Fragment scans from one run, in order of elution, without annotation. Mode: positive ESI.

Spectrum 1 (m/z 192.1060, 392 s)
65.0417,"141"
91.0541,"999"
93.0617,"77"
103.0520,"73"
105.0674,"65"
119.0484,"580"
120.0473,"47"
120.0548,"107"
121.0252,"48"
121.0329,"84"
132.0996,"43"
149.0236,"57"
151.0551,"194"
165.0712,"64"

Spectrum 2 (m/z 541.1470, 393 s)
149.0223,"303"
207.0627,"404"
207.0751,"504"
229.0489,"470"
265.1064,"999"
268.2266,"176"
277.0678,"309"
285.0619,"242"
295.1255,"191"
412.7748,"233"
469.3399,"354"
483.1277,"610"
495.1909,"181"
514.8624,"258"

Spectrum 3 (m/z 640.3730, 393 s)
89.0572,"219"
104.1094,"290"
133.0841,"501"
160.0764,"223"
165.0901,"637"
177.1108,"289"
196.1394,"195"
209.1191,"218"
226.0930,"168"
273.1152,"224"
352.2563,"195"
480.1754,"218"
531.2355,"158"
640.3813,"999"

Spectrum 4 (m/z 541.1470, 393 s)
149.0194,"474"
207.0654,"999"
265.1003,"354"
265.1115,"618"
277.0745,"382"
295.1212,"268"
313.3830,"149"
315.1176,"155"
335.1114,"626"
393.1607,"137"
481.4210,"233"
483.1146,"376"
483.1347,"417"
483.2665,"131"

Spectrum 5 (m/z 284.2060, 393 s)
124.1224,"116"
130.0672,"109"
151.0128,"123"
170.0684,"98"
172.0724,"298"
172.0801,"316"
222.1269,"114"
252.1812,"114"
253.0590,"102"
270.0507,"252"
270.0649,"348"
271.0581,"465"
271.0718,"999"
284.2040,"98"

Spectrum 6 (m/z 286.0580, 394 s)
151.0114,"40"
178.0338,"22"
216.0807,"66"
231.0930,"46"
243.0902,"72"
259.0879,"199"
270.0586,"262"
271.0660,"999"
272.0716,"97"

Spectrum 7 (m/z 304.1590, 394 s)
83.0852,"45"
100.0782,"44"
107.0522,"57"
115.0617,"50"
135.0802,"999"
141.0734,"64"
142.1182,"55"
159.0780,"266"
159.0863,"254"
160.0844,"76"
165.0915,"54"
177.0960,"60"
222.0976,"46"
259.1029,"51"

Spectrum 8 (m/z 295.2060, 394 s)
79.0559,"20"
83.0826,"49"
86.0610,"271"
96.0447,"32"
114.0540,"999"
114.0605,"336"
115.0551,"37"
119.0852,"29"
168.1365,"63"
195.1689,"20"
196.1357,"240"
197.1345,"26"

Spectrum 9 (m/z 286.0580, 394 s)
151.0077,"24"
151.0183,"26"
216.0817,"95"
231.0904,"66"
243.0938,"51"
259.0877,"223"
270.0581,"242"
271.0672,"999"
272.0675,"46"
272.0779,"53"

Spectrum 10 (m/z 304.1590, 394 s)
100.0800,"119"
107.0520,"158"
107.0802,"82"
135.0768,"627"
135.0848,"999"
136.0850,"82"
145.0583,"99"
155.0607,"86"
159.0773,"449"
159.0843,"522"
165.0986,"190"
177.0910,"141"
245.1138,"102"
273.0966,"136"

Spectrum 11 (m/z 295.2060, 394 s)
83.0883,"95"
86.0602,"196"
96.0468,"20"
96.0568,"21"
100.1160,"23"
114.0554,"999"
115.0591,"42"
137.0667,"21"
168.1379,"80"
195.1513,"31"
196.1339,"207"
197.1322,"27"

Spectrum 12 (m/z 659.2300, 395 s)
117.0611,"38"
145.0526,"81"
160.0754,"999"
161.0793,"80"
200.0771,"36"
257.1086,"60"
258.1172,"45"
289.1328,"186"
289.1445,"54"
306.0980,"47"
318.0986,"69"
319.1053,"130"
320.1118,"42"
350.1244,"97"

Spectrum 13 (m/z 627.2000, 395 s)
117.0569,"41"
145.0544,"106"
160.0751,"999"
161.0817,"67"
257.1075,"235"
258.1145,"189"
289.1342,"197"
433.1393,"28"
434.1459,"25"
435.1529,"50"
463.1522,"38"
596.1968,"82"
597.1921,"28"
597.2187,"55"

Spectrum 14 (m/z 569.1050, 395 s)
135.0851,"49"
149.0192,"63"
149.0270,"47"
170.9990,"73"
207.0658,"266"
229.0478,"999"
395.0695,"101"
395.2026,"63"
403.0985,"54"
413.1192,"62"
431.2490,"50"
453.1177,"246"
454.1315,"92"
487.2834,"49"

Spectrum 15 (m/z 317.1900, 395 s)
113.0949,"310"
114.0985,"326"
114.1048,"358"
144.0462,"358"
144.0779,"364"
158.0563,"386"
158.0633,"999"
160.0790,"495"
170.0627,"669"
198.0972,"287"
208.1044,"382"
257.9687,"275"
277.1974,"352"
309.2695,"406"

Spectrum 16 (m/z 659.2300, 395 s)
145.0513,"66"
160.0759,"999"
161.0782,"44"
161.0889,"31"
200.0718,"46"
257.1075,"47"
258.1128,"28"
272.0916,"27"
289.1346,"147"
306.0927,"27"
318.1000,"67"
319.1047,"111"
350.1235,"102"
351.1289,"35"

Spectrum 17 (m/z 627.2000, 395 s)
117.0620,"32"
145.0556,"100"
160.0759,"999"
161.0793,"40"
161.0932,"43"
229.0457,"38"
257.1100,"265"
258.1150,"188"
289.1353,"211"
306.0944,"32"
433.1436,"39"
463.1675,"31"
596.2028,"67"
597.2034,"92"

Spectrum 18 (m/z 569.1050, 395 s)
149.0236,"186"
171.0184,"101"
207.0609,"316"
207.0727,"251"
208.0735,"101"
229.0468,"999"
229.0560,"306"
244.1173,"98"
310.1771,"117"
395.0800,"150"
453.0988,"172"
453.1209,"239"
479.1249,"98"
504.8184,"125"

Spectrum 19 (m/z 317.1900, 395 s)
56.9674,"342"
93.0761,"379"
130.0614,"342"
147.0877,"666"
158.0607,"999"
160.0676,"403"
160.0810,"394"
161.1326,"368"
187.0829,"333"
199.0621,"386"
212.0746,"377"
244.0967,"426"
245.1185,"649"
276.1555,"333"

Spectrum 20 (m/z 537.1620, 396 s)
160.0724,"140"
160.0818,"150"
173.0431,"167"
199.0174,"340"
199.0248,"619"
217.0285,"416"
217.0397,"280"
281.1051,"999"
282.1063,"341"
282.1194,"144"
312.1267,"122"
353.1294,"140"
431.1550,"125"
475.1505,"121"

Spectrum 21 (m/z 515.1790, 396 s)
144.0767,"56"
145.0533,"60"
146.0604,"79"
158.0596,"48"
160.0763,"999"
170.0610,"81"
174.0932,"284"
200.0683,"59"
216.0690,"70"
228.0645,"71"
257.1088,"209"
258.1194,"202"
289.1309,"57"
289.1428,"133"

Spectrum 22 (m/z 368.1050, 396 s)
101.0623,"75"
132.0501,"58"
142.0649,"68"
144.0828,"110"
146.0603,"43"
153.0570,"45"
154.1244,"251"
158.0613,"85"
159.0699,"71"
160.0727,"69"
172.1357,"60"
174.0883,"100"
254.2119,"999"
255.2138,"144"

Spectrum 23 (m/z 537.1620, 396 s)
160.0785,"700"
160.0851,"235"
173.0423,"371"
199.0240,"874"
217.0266,"362"
217.0367,"434"
218.0323,"134"
281.1042,"999"
282.1130,"443"
290.1534,"149"
311.1118,"329"
312.1268,"301"
431.1570,"155"
475.1583,"156"

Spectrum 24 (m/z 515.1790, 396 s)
144.0826,"141"
145.0542,"252"
146.0607,"104"
160.0773,"999"
174.0852,"112"
174.0968,"172"
200.0697,"169"
214.0546,"86"
216.0693,"87"
226.0937,"101"
245.1015,"90"
257.1093,"352"
258.1139,"183"
289.1310,"187"

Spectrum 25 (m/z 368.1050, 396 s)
101.0589,"54"
154.1231,"121"
167.0750,"36"
170.0678,"59"
172.1336,"103"
174.0907,"41"
210.0755,"62"
211.0459,"37"
228.0674,"65"
235.1219,"41"
254.2131,"999"
255.2051,"44"
255.2150,"65"
255.2257,"53"

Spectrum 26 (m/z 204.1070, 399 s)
77.0388,"229"
79.0550,"329"
83.0853,"39"
105.0342,"999"
106.0374,"36"
122.0606,"378"
157.1004,"34"
163.0559,"21"
175.0643,"33"

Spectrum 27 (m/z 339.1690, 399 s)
79.0549,"357"
89.0423,"392"
91.0550,"407"
107.0852,"342"
119.0826,"484"
131.0827,"456"
133.0671,"308"
133.0999,"362"
143.0863,"437"
147.0861,"487"
159.1207,"316"
161.0964,"307"
273.1773,"591"
273.1884,"999"

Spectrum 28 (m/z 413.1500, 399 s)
69.0731,"177"
114.0897,"393"
149.0204,"418"
149.0289,"355"
207.0665,"249"
213.1803,"210"
251.1273,"999"
265.1136,"215"
277.1172,"187"
297.1140,"212"
307.1639,"212"
349.1968,"452"
373.1409,"185"
395.1695,"203"

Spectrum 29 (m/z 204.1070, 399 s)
77.0398,"195"
79.0549,"355"
80.0588,"29"
83.0883,"27"
104.0496,"24"
105.0343,"999"
106.0377,"39"
122.0616,"365"
163.0625,"34"
164.0578,"42"
175.0579,"42"
176.0658,"41"
177.0706,"23"
178.0859,"23"

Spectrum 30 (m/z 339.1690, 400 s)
89.0420,"480"
107.0492,"297"
107.0882,"513"
117.0714,"618"
119.0873,"559"
131.0875,"826"
132.0950,"255"
133.0977,"290"
135.0794,"496"
145.1015,"617"
147.0795,"480"
148.0914,"248"
273.1850,"999"
291.1979,"410"

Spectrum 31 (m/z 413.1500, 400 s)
112.1122,"206"
149.0244,"877"
164.1444,"303"
207.0699,"380"
251.0892,"221"
251.1004,"529"
251.1222,"530"
251.1308,"999"
321.1953,"255"
326.2853,"299"
349.1943,"226"
349.2071,"256"
350.2086,"272"
413.1512,"556"

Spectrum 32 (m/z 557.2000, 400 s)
195.0647,"197"
213.0749,"70"
281.0990,"665"
281.1132,"116"
299.1106,"484"
367.1368,"999"
368.1364,"104"
385.1487,"579"
386.1509,"105"
453.1636,"166"
453.1815,"205"
454.1691,"72"
471.1832,"425"
472.1844,"151"

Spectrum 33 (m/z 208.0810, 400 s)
84.9598,"880"
84.9653,"395"
152.0591,"90"
165.0683,"277"
166.0757,"206"
167.0796,"73"
191.0725,"85"
191.0881,"101"
192.0839,"253"
193.0889,"999"
193.1006,"196"
194.0898,"102"
194.0979,"86"
206.1012,"100"

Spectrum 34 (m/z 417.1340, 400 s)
130.0669,"147"
160.0772,"151"
220.1883,"123"
269.1042,"129"
270.1029,"233"
356.1093,"124"
385.1494,"187"
386.1318,"524"
386.1484,"690"
387.1445,"351"
402.1296,"999"
402.1482,"627"
403.1440,"353"
404.1465,"141"

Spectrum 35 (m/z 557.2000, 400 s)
195.0637,"175"
213.0690,"94"
213.0800,"86"
281.1001,"754"
299.1122,"516"
300.1168,"102"
367.1373,"999"
368.1389,"69"
385.1461,"543"
385.1642,"103"
386.1530,"105"
453.1747,"573"
454.1838,"106"
471.1840,"488"

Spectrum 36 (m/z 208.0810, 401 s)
84.9609,"999"
108.0564,"46"
145.1016,"42"
149.1023,"37"
151.0512,"36"
152.0610,"67"
165.0706,"136"
166.0803,"53"
167.0738,"32"
191.0728,"120"
192.0807,"167"
193.0880,"569"
193.0997,"111"
194.0982,"99"

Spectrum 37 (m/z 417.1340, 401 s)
166.1244,"165"
195.1059,"258"
261.1338,"226"
261.1424,"147"
269.0877,"182"
269.1010,"244"
270.1011,"280"
373.1608,"148"
385.1396,"152"
386.1407,"999"
386.1660,"169"
402.1389,"860"
402.1632,"239"
403.1425,"491"

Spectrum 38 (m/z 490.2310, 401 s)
70.0651,"237"
112.0888,"801"
155.0933,"999"
184.1181,"106"
257.1092,"419"
258.1152,"105"
274.1331,"619"
288.1258,"125"
300.1147,"183"
317.1429,"70"
331.1322,"55"
428.2191,"351"
428.2383,"57"
429.2210,"89"

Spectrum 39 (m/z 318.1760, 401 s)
121.0315,"365"
135.0809,"999"
159.0835,"361"
166.1228,"180"
191.0707,"882"
191.1019,"262"
194.1244,"147"
218.1962,"165"
257.1063,"579"
261.1423,"242"
271.1136,"196"
276.1857,"254"
276.1985,"206"
285.1978,"145"

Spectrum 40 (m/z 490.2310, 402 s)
70.0647,"232"
70.0700,"120"
112.0863,"561"
155.0937,"999"
184.1164,"72"
257.1107,"587"
258.1071,"87"
274.1349,"767"
275.1324,"139"
288.1278,"108"
299.1300,"81"
300.1137,"289"
428.2074,"111"
428.2238,"348"

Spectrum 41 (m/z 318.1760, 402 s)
121.0284,"451"
135.0769,"522"
135.0856,"527"
145.1112,"251"
161.0592,"374"
161.0698,"151"
191.0701,"999"
191.0803,"222"
191.0924,"150"
191.1067,"488"
236.1821,"222"
257.1060,"345"
286.1032,"233"
287.1165,"371"

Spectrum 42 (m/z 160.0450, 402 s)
89.0368,"89"
89.0428,"66"
90.0463,"155"
101.0397,"92"
102.0468,"277"
117.0584,"999"
118.0589,"44"
128.0487,"59"
128.0545,"64"
129.0580,"155"
130.0689,"82"
144.0433,"81"
145.0501,"43"
145.0575,"39"

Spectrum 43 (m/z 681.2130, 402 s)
201.0414,"77"
357.0813,"271"
359.0998,"48"
361.0755,"871"
374.0799,"140"
491.1428,"53"
601.1998,"66"
602.1880,"47"
619.1917,"999"
620.1953,"247"
621.2008,"100"
650.2079,"539"
651.2190,"244"
681.2199,"164"

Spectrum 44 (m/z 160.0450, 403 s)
89.0385,"124"
90.0452,"252"
102.0468,"498"
116.0516,"61"
117.0577,"999"
117.0682,"146"
118.0620,"129"
128.0473,"127"
128.0554,"149"
129.0528,"102"
129.0596,"410"
144.0450,"64"
145.0486,"91"
145.0555,"65"

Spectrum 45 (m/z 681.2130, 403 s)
357.0728,"91"
357.0840,"111"
361.0742,"999"
361.0995,"97"
374.0871,"80"
490.1339,"130"
491.1405,"80"
572.1987,"165"
619.1880,"881"
620.1955,"303"
650.2010,"287"
650.2281,"217"
651.2247,"300"
681.2162,"172"

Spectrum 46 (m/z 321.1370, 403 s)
97.0147,"120"
107.0551,"106"
113.0426,"120"
185.0836,"112"
219.1361,"173"
240.2066,"155"
248.9861,"276"
248.9999,"183"
257.0960,"115"
260.1611,"136"
263.1639,"999"
265.0215,"185"
276.2352,"109"
281.0472,"334"

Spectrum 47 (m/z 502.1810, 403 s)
109.0347,"66"
160.0809,"66"
165.0964,"65"
271.1450,"51"
278.1377,"50"
305.0999,"109"
305.1153,"60"
331.1159,"711"
332.1135,"47"
403.1002,"999"
404.0964,"43"
404.1109,"62"
456.2430,"46"
473.7597,"44"

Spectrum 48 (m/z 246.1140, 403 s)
77.0435,"443"
128.0669,"597"
130.0323,"999"
138.1062,"505"
147.0471,"958"
148.0556,"609"
161.1193,"803"
164.0687,"533"
189.1506,"690"
190.0688,"474"
191.0851,"443"
216.0820,"484"
217.1020,"438"
218.0820,"778"

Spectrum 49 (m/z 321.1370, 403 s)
79.0552,"477"
114.0975,"182"
131.0886,"228"
145.0707,"203"
146.0571,"194"
196.1307,"287"
219.1336,"423"
263.1613,"999"
263.1761,"663"
264.1703,"194"
265.0123,"182"
277.1752,"358"
281.0499,"679"
303.0891,"211"

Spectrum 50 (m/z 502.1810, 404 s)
130.0526,"126"
160.0741,"125"
201.0895,"109"
205.1688,"99"
325.2701,"87"
331.1111,"574"
331.1248,"772"
332.1172,"125"
403.0924,"999"
403.1146,"405"
404.1125,"119"
444.1594,"108"
461.1489,"95"
475.1846,"88"

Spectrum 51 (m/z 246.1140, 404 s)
91.0531,"452"
105.0713,"516"
117.0704,"405"
120.0825,"512"
124.0957,"999"
132.0639,"337"
143.0961,"452"
161.1263,"452"
164.0706,"715"
187.1565,"601"
189.1544,"351"
218.0897,"690"
218.1916,"351"
232.1024,"459"

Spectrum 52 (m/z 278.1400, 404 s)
107.0866,"33"
132.0843,"23"
136.0783,"36"
150.0907,"999"
151.0956,"56"
173.0516,"34"
178.0851,"76"
201.0465,"757"
218.1551,"24"
232.1708,"156"
260.1654,"181"

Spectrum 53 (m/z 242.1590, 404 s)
105.0752,"62"
128.0673,"49"
171.1058,"55"
171.1132,"46"
185.1212,"999"
186.1198,"48"
186.1342,"160"
194.0276,"87"
199.1323,"108"
199.1428,"69"
201.0736,"50"
212.1458,"45"
213.1501,"67"
224.1435,"125"

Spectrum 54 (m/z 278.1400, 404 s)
150.0923,"999"
151.0939,"79"
178.0885,"52"
201.0472,"780"
218.1511,"29"
232.1720,"82"
260.1718,"119"
263.1776,"23"

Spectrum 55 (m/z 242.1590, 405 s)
170.0971,"59"
171.1031,"188"
172.1176,"99"
181.0505,"75"
185.1215,"999"
186.1266,"230"
199.1337,"189"
199.1450,"137"
212.1457,"84"
213.1488,"159"
216.0769,"70"
216.0863,"100"
224.1416,"338"
226.1640,"62"

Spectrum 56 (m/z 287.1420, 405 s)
81.0693,"219"
119.0799,"239"
128.0674,"236"
129.9058,"213"
155.0864,"371"
157.0169,"219"
167.0590,"264"
183.0895,"281"
205.0873,"302"
205.0971,"768"
206.1029,"253"
256.1031,"999"
257.1158,"243"
272.1056,"258"

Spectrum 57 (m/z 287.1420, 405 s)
95.0834,"262"
162.0951,"363"
167.0848,"357"
176.1405,"459"
205.0951,"853"
205.1021,"306"
206.1054,"298"
243.0897,"286"
245.1136,"298"
256.0987,"999"
257.1092,"821"
259.0850,"655"
260.0944,"256"
270.2144,"348"

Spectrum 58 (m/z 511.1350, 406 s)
149.0231,"261"
189.0558,"25"
207.0652,"214"
247.0593,"27"
265.1069,"999"
266.1104,"109"
287.0895,"78"

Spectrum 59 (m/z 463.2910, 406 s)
129.0665,"58"
130.0492,"59"
130.0721,"35"
147.0745,"66"
160.0795,"24"
271.2413,"32"
289.2542,"230"
290.2541,"45"
299.2317,"20"
317.2488,"999"
318.2533,"145"
334.2749,"34"

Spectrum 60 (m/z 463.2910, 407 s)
129.0658,"46"
130.0493,"112"
147.0784,"61"
257.1168,"29"
289.2502,"138"
289.2646,"86"
290.2600,"38"
299.2396,"24"
317.2480,"999"
318.2482,"167"
334.2723,"66"

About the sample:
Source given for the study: cover crops
Preparation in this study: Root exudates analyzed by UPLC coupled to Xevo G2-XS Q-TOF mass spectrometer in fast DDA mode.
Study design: Root exudates of about 19 cover crop species were profiled by untapped LC-MS/MS in data-dependent acquisition mode. Each species has about three replicates, alongside pooled QC and blank samples. The design supports comparing exudate profiles between species.
Sample: material: root exudate
Study: CoverCrop RootExudates LCMS/MS DDA
Tags: cover crops
